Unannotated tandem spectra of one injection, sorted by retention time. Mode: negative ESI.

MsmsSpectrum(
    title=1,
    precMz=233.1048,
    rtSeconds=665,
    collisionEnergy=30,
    mz_values=[196.903,214.908,154.945,136.938,217.126,81.035,83.048,162.028,153.055,162.068,160.999,226.132,222.283,61.988],
    intensity_values=[999,510,161,115,89,71,66,62,60,49,43,36,36,32]
)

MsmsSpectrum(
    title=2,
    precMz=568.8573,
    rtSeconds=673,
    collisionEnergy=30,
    mz_values=[465.871,465.898,506.822,465.786,447.847,403.866,146.965,380.822,465.837,550.750,524.758,423.847],
    intensity_values=[999,271,243,172,169,160,111,93,69,37,37,33]
)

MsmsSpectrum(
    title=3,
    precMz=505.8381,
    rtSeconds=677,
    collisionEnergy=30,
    mz_values=[402.860,116.929,327.788,384.847,402.847,304.807,384.823,223.173,327.813,487.786,227.002,424.831,222.774,406.813],
    intensity_values=[999,855,538,531,456,427,394,261,253,231,230,216,215,211]
)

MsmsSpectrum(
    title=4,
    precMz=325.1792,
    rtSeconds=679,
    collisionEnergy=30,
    mz_values=[325.182,183.009,59.015,267.148,265.146,239.832,61.990,213.047,116.927,245.084,170.003,249.972,248.969,188.933],
    intensity_values=[999,75,61,34,31,28,24,22,19,19,15,14,14,12]
)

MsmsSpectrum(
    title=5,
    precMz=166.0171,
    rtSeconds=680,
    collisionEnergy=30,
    mz_values=[136.055,108.023,92.026,150.010,45.994,138.020,121.030,151.025,93.034,61.989,79.960,122.032,136.018,120.021],
    intensity_values=[999,681,607,558,479,385,293,284,283,255,235,188,180,169]
)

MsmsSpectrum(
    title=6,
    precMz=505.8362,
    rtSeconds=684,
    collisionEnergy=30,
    mz_values=[384.841,487.813,402.862,327.803,442.781,116.930,402.885,119.947,61.990],
    intensity_values=[999,857,681,571,510,420,390,106,76]
)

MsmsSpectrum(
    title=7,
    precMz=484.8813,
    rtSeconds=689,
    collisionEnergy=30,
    mz_values=[466.864,400.881,448.848,440.775,466.896,400.849,196.909,146.965,219.063,61.987,112.954,404.851,448.880],
    intensity_values=[999,501,345,308,246,130,114,79,72,64,52,45,35]
)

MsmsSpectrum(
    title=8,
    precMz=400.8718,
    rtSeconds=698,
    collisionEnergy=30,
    mz_values=[294.901,400.871,283.263,59.014,116.930,341.118,339.205,99.930,188.929,297.885,276.843,265.143,188.943,61.989],
    intensity_values=[999,830,786,547,532,183,182,136,136,128,124,121,94,90]
)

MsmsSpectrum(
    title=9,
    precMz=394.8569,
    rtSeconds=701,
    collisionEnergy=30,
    mz_values=[59.014,116.928,294.904,318.884,188.945,311.164,254.878,358.797,194.902,204.909,310.877,227.203,176.901,197.092],
    intensity_values=[999,985,747,458,403,323,292,278,256,210,194,166,146,141]
)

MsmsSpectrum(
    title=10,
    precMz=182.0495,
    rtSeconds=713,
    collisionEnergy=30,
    mz_values=[96.961,149.094,108.022,122.022,42.000,66.003,81.952,139.024,138.025,59.015,118.940,66.034,65.003,80.919],
    intensity_values=[999,528,289,276,251,237,222,215,171,140,119,118,117,98]
)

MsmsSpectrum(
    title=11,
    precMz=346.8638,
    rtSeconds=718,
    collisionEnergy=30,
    mz_values=[248.977,188.939,178.940,116.931,283.923,328.927,267.023,246.899,222.925,61.989,59.015],
    intensity_values=[999,94,83,64,63,62,61,59,56,43,38]
)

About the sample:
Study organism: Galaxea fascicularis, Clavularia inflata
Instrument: ABI Sciex 6600 TripleTOF
Material: whole coral holobiont
Time: 72 h
Treatment: heat stress (33 °C)
Method: HILIC, negative mode
Sample: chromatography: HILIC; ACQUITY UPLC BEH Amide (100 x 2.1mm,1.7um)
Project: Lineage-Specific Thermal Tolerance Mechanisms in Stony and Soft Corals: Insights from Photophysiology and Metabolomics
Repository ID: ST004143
